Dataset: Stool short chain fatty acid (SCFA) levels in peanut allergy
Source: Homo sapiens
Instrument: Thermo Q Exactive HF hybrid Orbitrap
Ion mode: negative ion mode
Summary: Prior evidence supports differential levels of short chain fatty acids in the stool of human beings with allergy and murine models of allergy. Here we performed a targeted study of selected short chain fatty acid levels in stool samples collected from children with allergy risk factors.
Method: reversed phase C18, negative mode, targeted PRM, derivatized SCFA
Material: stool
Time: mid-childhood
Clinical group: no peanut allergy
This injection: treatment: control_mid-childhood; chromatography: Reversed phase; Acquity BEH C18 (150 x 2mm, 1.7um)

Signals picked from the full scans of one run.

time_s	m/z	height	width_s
315	287.912	4.2e3	6
315	194.926	3.7e3	2
315	154.946	3.6e3	6
316	180.929	7.2e3	6
316	359.862	3.7e3	3
316	238.870	3.7e3	5
316	199.097	4.3e3	5
316	181.897	4.2e3	4
316	211.097	4.2e3	6
316	213.022	4.2e3	4
316	240.870	4.2e3	5
316	170.832	3.7e3	4
316	261.920	3.7e3	1
316	157.871	1.2e4	26
316	298.940	5.4e3	9
316	354.896	5.3e3	9
316	180.813	4.6e3	3
316	207.975	3.9e3	3
316	162.981	3.8e3	3
317	180.923	7.1e3	5
317	303.167	5.9e3	3
317	365.849	4.6e3	4
317	348.859	4.4e3	2
317	336.891	4.3e3	14
317	350.097	4.7e3	5
317	373.905	4.4e3	2
317	235.962	3.9e3	10
317	360.105	5.4e3	5
317	222.983	5.0e3	11
317	287.916	3.9e3	4
317	438.874	3.6e3	5
318	244.960	6.0e3	58
318	174.001	4.9e3	29
318	327.859	4.7e3	8
318	255.822	4.5e3	9
318	267.046	3.8e3	7
318	235.989	1.1e4	13
318	174.996	7.0e3	5
318	224.803	4.4e3	9
318	198.885	3.9e3	4
